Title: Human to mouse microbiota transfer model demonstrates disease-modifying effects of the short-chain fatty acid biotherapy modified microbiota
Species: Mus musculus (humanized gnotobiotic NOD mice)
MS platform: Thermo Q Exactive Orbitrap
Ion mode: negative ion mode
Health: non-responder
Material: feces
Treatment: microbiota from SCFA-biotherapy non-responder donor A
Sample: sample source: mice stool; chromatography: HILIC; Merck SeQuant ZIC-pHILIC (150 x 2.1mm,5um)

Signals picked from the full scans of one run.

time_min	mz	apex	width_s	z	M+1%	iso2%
5.19	220.097	4.0e5	11	-	-	-
5.19	396.129	3.4e5	21	-	-	-
5.19	178.595	3.3e5	8	-	-	-
5.19	289.093	3.2e5	11	-	-	-
5.20	270.097	1.2e6	65	-	-	-
5.20	306.098	7.8e5	43	-	-	-
5.20	394.114	5.4e5	33	-	-	-
5.20	260.114	4.8e5	73	-	-	-
5.20	429.235	4.7e5	14	-	-	-
5.20	434.145	4.1e5	17	-	-	-
5.20	367.151	3.7e5	6	-	-	-
5.22	229.144	2.6e6	21	-	-	-
5.22	303.090	1.4e6	34	-	-	-
5.22	226.108	7.8e5	31	-	-	-
5.22	279.051	5.4e5	25	-	-	-
5.22	334.129	4.7e5	17	-	-	-
5.22	202.075	4.6e5	13	-	-	-
5.22	369.118	4.5e5	18	-	-	-
5.22	335.125	4.5e5	10	-	-	-
5.22	255.051	4.4e5	56	-	-	-
5.22	359.077	3.4e5	7	-	-	-
5.23	293.067	1.6e6	33	-	-	-
5.23	256.118	1.0e6	86	-	-	-
5.23	309.097	9.5e5	32	-	-	-
5.23	287.056	7.4e5	31	-	-	-
5.23	272.161	7.0e5	23	-	-	-
5.23	377.217	5.6e5	16	-	-	-
5.23	472.350	4.8e5	30	-	-	-
5.23	224.056	4.4e5	11	-	-	-
5.23	380.100	4.0e5	73	-	-	-
5.23	393.192	3.4e5	35	-	-	-
5.25	302.172	8.4e5	35	-	-	-
5.25	339.072	7.7e5	28	-	-	-
5.25	459.375	7.6e5	58	-	-	-
5.25	244.082	7.2e5	53	-	-	-
5.25	266.067	6.2e5	25	-	-	-
5.25	247.155	3.2e5	8	-	-	-
5.25	299.113	2.6e5	10	-	-	-
5.26	256.065	2.3e6	33	-	-	-
5.26	308.113	1.0e6	59	-	-	-
5.26	125.900	6.9e5	49	-	-	-
5.26	279.099	6.7e5	21	-	-	-
5.26	259.118	4.9e5	74	-	-	-
5.26	234.110	3.4e5	13	-	-	-
5.26	390.167	3.3e5	8	-	-	-
5.26	323.162	3.1e5	7	-	-	-
5.26	251.076	2.8e5	28	-	-	-
5.28	490.361	9.0e5	65	-	-	-
5.28	368.134	4.8e5	26	-	-	-
5.28	338.089	4.2e5	13	-	-	-
5.28	101.024	3.1e5	18	-	-	-
5.29	94.980	1.6e6	57	-	-	-
5.29	277.122	5.2e5	26	-	-	-
5.29	192.067	4.9e5	79	-	-	-
5.29	531.298	4.0e5	8	-	-	-
5.29	293.115	3.7e5	10	-	-	-
5.29	186.113	3.3e5	16	-	-	-
5.29	321.146	3.3e5	9	-	-	-
5.31	190.054	1.6e6	86	-	-	-
5.31	238.072	1.0e6	87	-	-	-
5.31	360.108	7.7e5	61	-	-	-
5.31	212.093	7.6e5	48	-	-	-
5.31	475.370	4.9e5	51	-	-	-
5.31	207.066	4.5e5	71	-	-	-
5.31	298.093	4.5e5	4	-	-	-
5.31	322.142	4.3e5	17	-	-	-
5.31	385.113	3.6e5	26	-	-	-
5.31	195.587	3.5e5	12	-	-	-
5.31	121.066	3.4e5	46	-	-	-
5.31	406.052	2.9e5	8	-	-	-
5.31	182.082	2.6e5	8	-	-	-
5.32	341.087	9.7e5	31	-	-	-
5.32	336.108	9.1e5	41	-	-	-
5.32	240.087	8.4e5	81	-	-	-
5.32	809.466	6.3e5	31	-	-	-
5.32	322.115	4.1e5	16	-	-	-
5.32	249.042	3.5e5	25	-	-	-
5.32	225.161	3.2e5	9	-	-	-
5.34	363.109	2.9e5	5	-	-	-
5.34	340.103	2.8e5	7	-	-	-
5.34	193.016	2.6e5	8	-	-	-
5.35	317.067	2.9e5	13	-	-	-
5.35	229.108	2.7e5	36	-	-	-
5.37	288.189	1.5e6	50	-	-	-
5.37	209.045	6.6e5	90	-	-	-
5.37	196.094	4.0e5	21	-	-	-
5.37	332.182	3.5e5	37	-	-	-
5.37	296.086	3.2e5	20	-	-	-
5.37	113.061	2.8e5	20	-	-	-
5.38	164.072	3.3e5	34	-	-	-
5.38	221.082	2.5e5	13	-	-	-
5.40	619.421	6.2e5	27	-	-	-
5.40	323.626	6.1e5	29	-	-	-
5.40	606.408	6.0e5	40	-	-	-
5.40	431.097	4.3e5	17	-	-	-
5.40	271.071	4.0e5	41	-	-	-
5.40	403.270	2.6e5	4	-	-	-
5.41	100.985	1.5e6	23	-	-	-
5.41	143.108	3.6e5	28	-	-	-
5.41	359.125	3.1e5	11	-	-	-
5.41	90.971	2.7e5	15	-	-	-
5.43	556.324	3.5e5	33	-	-	-
5.43	501.356	2.8e5	16	-	-	-
5.44	123.902	1.2e6	49	-	-	-
5.44	480.312	4.8e5	29	-	-	-
5.44	89.024	2.8e5	5	-	-	-
5.44	340.139	2.7e5	16	-	-	-
5.44	191.057	2.5e5	5	-	-	-
5.46	407.207	3.5e5	7	-	-	-
5.46	183.030	3.0e5	34	-	-	-
5.46	170.082	2.8e5	7	-	-	-
5.47	242.608	3.5e5	6	-	-	-
5.49	239.092	3.0e5	56	-	-	-
5.49	265.036	2.8e5	10	-	-	-
5.49	247.155	2.8e5	5	-	-	-
5.50	424.247	4.3e5	42	-	-	-
5.50	331.119	3.6e5	46	-	-	-
5.50	237.113	2.6e5	12	-	-	-
5.52	231.087	3.1e5	25	-	-	-
5.52	300.192	2.7e5	19	-	-	-
5.52	298.129	2.7e5	9	-	-	-
5.55	316.135	6.4e5	40	-	-	-
5.55	298.142	2.8e5	7	-	-	-
5.56	215.129	5.3e5	44	-	-	-
5.58	515.288	4.2e5	36	-	-	-
5.58	421.259	2.5e5	15	-	-	-
5.64	502.325	2.5e5	8	-	-	-
5.66	334.129	3.1e5	6	-	-	-
5.66	193.016	2.5e5	24	-	-	-
5.67	313.108	8.7e5	59	-	-	-
5.67	324.131	3.7e5	18	-	-	-
5.67	258.155	3.6e5	20	-	-	-
5.67	359.124	3.5e5	35	-	-	-
5.67	320.133	2.8e5	13	-	-	-
5.67	308.077	2.7e5	23	-	-	-
5.67	374.088	2.5e5	9	-	-	-
5.67	309.146	2.4e5	17	-	-	-
5.69	223.108	3.4e5	83	-	-	-
5.72	431.096	2.9e5	19	-	-	-
5.73	245.103	2.8e5	7	-	-	-
5.73	455.352	2.6e5	9	-	-	-
5.73	329.183	2.5e5	11	-	-	-
5.73	407.207	2.5e5	12	-	-	-
5.75	234.109	5.4e5	21	-	-	-
5.76	298.130	3.3e5	18	-	-	-
5.76	265.036	3.0e5	10	-	-	-
5.79	481.113	4.5e5	23	-	-	-
5.81	121.058	5.3e5	37	-	-	-
5.82	319.130	3.0e5	23	-	-	-
5.84	242.091	1.0e6	57	-	-	-
5.84	239.112	2.7e5	19	-	-	-
5.85	272.093	8.0e5	20	-	-	-
5.85	302.148	5.8e5	29	-	-	-
5.85	87.009	3.1e5	76	-	-	-
5.85	240.124	2.7e5	10	-	-	-
5.87	261.126	4.9e5	15	-	-	-
5.87	299.056	4.6e5	29	-	-	-
5.87	130.087	3.0e5	27	-	-	-
5.87	365.233	2.9e5	15	-	-	-
5.90	400.195	5.8e5	16	-	-	-
5.90	221.028	5.5e5	24	-	-	-
5.90	314.067	3.7e5	44	-	-	-
5.90	263.140	3.6e5	24	-	-	-
5.90	224.056	3.5e5	58	-	-	-
5.90	364.140	3.3e5	21	-	-	-
5.90	343.151	2.5e5	5	-	-	-
5.91	225.040	4.3e5	61	-	-	-
5.91	321.061	2.7e5	19	-	-	-
5.91	258.098	2.6e5	5	-	-	-
5.93	288.156	4.2e5	65	-	-	-
5.93	185.027	4.1e5	10	-	-	-
5.93	338.089	3.2e5	18	-	-	-
5.93	301.074	3.1e5	15	-	-	-
5.93	202.072	3.0e5	62	-	-	-
5.93	359.076	2.6e5	15	-	-	-
5.94	243.124	1.5e6	49	-	-	-
5.94	216.033	4.3e5	22	-	-	-
5.94	330.203	3.7e5	16	-	-	-
5.94	304.118	2.6e5	33	-	-	-
5.94	167.020	2.5e5	11	-	-	-
5.96	399.192	2.0e6	20	-	-	-
5.96	138.056	5.3e5	19	-	-	-
5.96	287.128	3.9e5	20	-	-	-
5.96	346.093	2.9e5	19	-	-	-
5.97	195.030	1.2e6	37	-	-	-
5.97	448.161	3.3e5	28	-	-	-
5.97	320.077	2.8e5	12	-	-	-
5.99	340.139	3.2e5	32	-	-	-
5.99	309.061	2.9e5	28	-	-	-
5.99	184.098	2.8e5	25	-	-	-
5.99	179.071	2.7e5	5	-	-	-
6.00	273.134	3.5e5	15	-	-	-
6.00	108.996	2.9e5	9	-	-	-
6.00	194.082	2.8e5	10	-	-	-
6.02	189.077	8.9e5	41	-	-	-
6.02	275.077	4.3e5	73	-	-	-
6.02	157.087	3.9e5	33	-	-	-
6.02	340.103	3.4e5	37	-	-	-
6.02	305.087	3.2e5	40	-	-	-
6.02	206.046	2.7e5	40	-	-	-
6.02	150.019	2.5e5	7	-	-	-
6.03	301.056	9.5e5	21	-	-	-
6.03	256.082	7.3e5	24	-	-	-
6.03	485.220	4.4e5	11	-	-	-
6.03	152.035	3.7e5	19	-	-	-
6.03	296.085	3.6e5	20	-	-	-
6.03	218.046	3.3e5	11	-	-	-
6.03	268.119	2.9e5	49	-	-	-
6.03	222.088	2.9e5	31	-	-	-
6.03	393.166	2.9e5	32	-	-	-
6.03	387.109	2.6e5	5	-	-	-
6.05	229.155	1.8e6	16	-	-	-
6.05	241.072	1.3e6	89	-	-	-
6.05	405.049	1.1e6	63	-	-	-
6.05	285.062	1.0e6	24	-	-	-
6.05	203.129	8.0e5	17	-	-	-
6.05	193.050	7.1e5	23	-	-	-
6.05	280.082	6.3e5	36	-	-	-
6.05	183.066	6.2e5	25	-	-	-
6.05	116.050	5.5e5	32	-	-	-
6.05	150.056	4.9e5	11	-	-	-
6.05	288.086	3.4e5	25	-	-	-
6.05	101.024	3.4e5	48	-	-	-
6.05	233.046	3.1e5	49	-	-	-
6.05	292.118	3.1e5	56	-	-	-
6.05	367.212	2.9e5	13	-	-	-
6.05	108.045	2.7e5	30	-	-	-
6.05	281.102	2.7e5	15	-	-	-
6.06	250.072	2.2e6	22	-	-	-
6.06	210.077	1.4e6	84	-	-	-
6.06	311.077	1.3e6	86	-	-	-
6.06	114.056	1.2e6	14	-	-	-
6.06	225.077	9.9e5	46	-	-	-
6.06	409.285	9.3e5	23	-	-	-
6.06	137.060	8.5e5	18	-	-	-
6.06	247.119	8.2e5	65	-	-	-
6.06	115.076	7.6e5	15	-	-	-
6.06	231.051	7.0e5	26	-	-	-
6.06	243.088	7.0e5	97	-	-	-
6.06	262.072	6.6e5	17	-	-	-
6.06	144.045	6.4e5	18	-	-	-
6.06	299.076	5.7e5	21	-	-	-
6.06	242.608	5.3e5	13	-	-	-
6.06	102.064	4.7e5	53	-	-	-
6.06	137.024	4.6e5	18	-	-	-
6.06	195.066	4.5e5	81	-	-	-
6.06	222.077	4.5e5	89	-	-	-
6.06	267.030	4.3e5	24	-	-	-
6.06	153.019	4.2e5	60	-	-	-
6.06	164.072	3.9e5	28	-	-	-
6.06	243.160	3.9e5	15	-	-	-
6.06	303.072	3.8e5	37	-	-	-
6.06	413.108	3.6e5	64	-	-	-
6.06	249.042	3.5e5	34	-	-	-
6.06	390.120	3.1e5	13	-	-	-
6.06	265.036	3.1e5	12	-	-	-
6.06	330.098	3.0e5	26	-	-	-
6.06	174.023	2.9e5	5	-	-	-
6.06	200.056	2.9e5	41	-	-	-
6.06	249.077	2.8e5	5	-	-	-
6.06	357.214	2.6e5	8	-	-	-
6.08	253.071	2.6e6	82	-	-	-
6.08	131.071	2.5e6	18	-	-	-
6.08	237.040	2.5e6	30	1	13	-
6.08	256.065	2.0e6	19	-	-	-
6.08	395.097	1.6e6	92	-	-	-
6.08	343.103	1.4e6	57	1	26	-
6.08	209.082	1.4e6	18	-	-	-
6.08	223.061	1.1e6	63	-	-	-
6.08	203.056	1.0e6	35	-	-	-
6.08	349.138	9.9e5	11	-	-	-
6.08	211.061	9.6e5	43	-	-	-
6.08	297.097	8.4e5	23	-	-	-
6.08	252.087	8.2e5	89	-	-	-
6.08	250.157	7.9e5	8	2	32	-
6.08	265.071	7.5e5	19	-	-	-
6.08	208.061	7.4e5	23	-	-	-
6.08	243.051	7.1e5	23	-	-	-
6.08	193.017	6.5e5	6	-	-	-
6.08	345.228	5.6e5	10	-	-	-
6.08	297.061	5.0e5	40	-	-	-
6.08	300.193	5.0e5	8	-	-	-
6.08	361.140	4.7e5	12	-	-	-
6.08	381.191	4.5e5	20	-	-	-
6.08	149.061	3.9e5	67	-	-	-
6.08	155.035	3.8e5	43	-	-	-
6.08	408.129	3.8e5	46	-	-	-
6.08	153.056	3.7e5	35	-	-	-
6.08	332.078	3.6e5	18	-	-	-
6.08	314.124	3.6e5	18	-	-	-
6.08	178.051	3.2e5	26	-	-	-
6.08	164.035	3.1e5	44	-	-	-
6.08	310.129	3.1e5	14	-	-	-
6.08	441.212	3.1e5	23	-	-	-
6.08	239.103	3.0e5	25	-	-	-
6.08	319.082	3.0e5	31	-	-	-
6.08	409.222	3.0e5	5	-	-	-
6.08	231.087	3.0e5	30	-	-	-
6.08	342.117	2.9e5	6	-	-	-
6.08	229.108	2.7e5	23	-	-	-
6.08	404.134	2.6e5	14	-	-	-
6.08	182.082	2.6e5	41	-	-	-
6.09	165.055	2.5e6	73	-	-	-
6.09	295.082	2.5e6	25	-	-	-
6.09	267.051	1.7e6	41	-	-	-
6.09	378.118	1.5e6	25	-	-	-
6.09	186.077	1.3e6	84	-	-	-
6.09	310.092	1.1e6	110	-	-	-
6.09	259.082	8.2e5	31	-	-	-
6.09	297.146	8.1e5	23	-	-	-
6.09	322.128	7.0e5	18	-	-	-
6.09	181.050	6.2e5	76	-	-	-
6.09	285.097	6.1e5	30	-	-	-
6.09	235.028	5.1e5	34	-	-	-
6.09	180.066	4.8e5	84	-	-	-
6.09	202.018	4.5e5	28	-	-	-
6.09	141.055	4.2e5	11	-	-	-
6.09	396.129	4.1e5	46	-	-	-
6.09	344.216	4.0e5	28	-	-	-
6.09	289.093	3.8e5	32	-	-	-
6.09	421.259	3.7e5	28	-	-	-
6.09	191.056	3.7e5	39	-	-	-
6.09	298.093	3.6e5	47	-	-	-
6.09	383.206	3.1e5	22	-	-	-
6.09	130.087	3.1e5	18	-	-	-
6.09	172.098	3.0e5	27	-	-	-
6.09	434.145	3.0e5	24	-	-	-
6.09	185.082	2.8e5	16	-	-	-
6.09	410.145	2.8e5	21	-	-	-
6.09	204.068	2.8e5	11	-	-	-
6.11	125.024	1.6e6	44	-	-	-
6.11	265.092	9.9e5	35	-	-	-
6.11	151.040	7.7e5	56	-	-	-
6.11	103.040	6.7e5	55	-	-	-
6.11	248.058	4.3e5	76	-	-	-
6.11	379.212	3.4e5	23	-	-	-
6.11	371.097	2.9e5	28	-	-	-
6.11	308.077	2.8e5	34	-	-	-
6.11	379.248	2.7e5	11	-	-	-
6.11	394.149	2.5e5	16	-	-	-
6.12	240.060	7.6e5	48	-	-	-
6.12	123.045	6.0e5	39	-	-	-
6.12	206.082	4.9e5	12	-	-	-
6.12	396.101	4.0e5	48	-	-	-
6.12	354.119	3.5e5	36	-	-	-
6.12	213.088	3.4e5	40	-	-	-
6.12	369.118	2.9e5	27	-	-	-
6.12	233.066	2.8e5	35	-	-	-
6.12	302.103	2.6e5	19	-	-	-
6.14	221.045	1.3e6	80	-	-	-
6.14	217.071	1.2e6	86	-	-	-
6.14	313.092	7.6e5	82	-	-	-
6.14	201.077	5.0e5	38	-	-	-
6.15	279.135	2.8e5	53	-	-	-
6.15	222.088	2.6e5	43	-	-	-
6.15	147.066	2.5e5	14	-	-	-
6.17	94.980	1.5e6	26	-	-	-
6.17	247.082	3.2e5	66	-	-	-
6.17	237.060	2.8e5	24	-	-	-
6.17	125.061	2.6e5	27	-	-	-
6.17	216.059	2.5e5	24	-	-	-
6.20	188.093	3.9e5	58	-	-	-
6.20	197.082	3.6e5	66	-	-	-
6.20	293.114	2.5e5	16	-	-	-
6.22	431.118	2.7e5	13	-	-	-
6.25	353.049	7.4e5	50	-	-	-
6.25	258.145	3.5e5	51	-	-	-
6.25	257.103	2.6e5	20	-	-	-
6.25	416.189	2.6e5	33	-	-	-
6.26	254.054	1.5e6	37	-	-	-
6.26	271.071	4.8e5	28	-	-	-
6.26	212.056	3.2e5	70	-	-	-
6.28	166.054	9.5e5	137	-	-	-
6.28	170.082	3.9e5	64	-	-	-
6.28	217.119	2.8e5	69	-	-	-
6.28	307.070	2.5e5	13	-	-	-
6.32	100.985	2.0e6	122	-	-	-
6.37	242.066	6.6e5	49	-	-	-
6.44	144.975	9.3e5	122	-	-	-
6.52	305.043	3.0e5	38	-	-	-
6.60	290.637	4.2e5	40	-	-	-
6.60	184.968	2.9e5	77	-	-	-
6.72	188.939	2.6e5	62	-	-	-
6.73	87.045	1.2e6	50	-	-	-
7.04	122.967	3.2e5	74	-	-	-
7.09	108.996	4.7e5	70	-	-	-
7.09	166.957	2.5e5	76	-	-	-
7.13	94.980	1.5e6	54	-	-	-
7.24	106.041	1.5e6	6	-	-	-
7.26	94.980	1.5e6	4	-	-	-
7.29	292.145	2.5e5	7	-	-	-
7.33	94.980	1.6e6	5	-	-	-
7.33	283.264	1.2e6	58	-	-	-
7.33	143.107	8.6e5	34	-	-	-
7.33	351.108	2.5e5	23	-	-	-
7.35	283.120	3.7e5	13	-	-	-
7.38	135.971	1.2e6	44	-	-	-
7.38	322.115	3.6e5	24	-	-	-
7.39	227.201	1.6e6	51	-	-	-
7.39	283.114	4.0e5	16	-	-	-
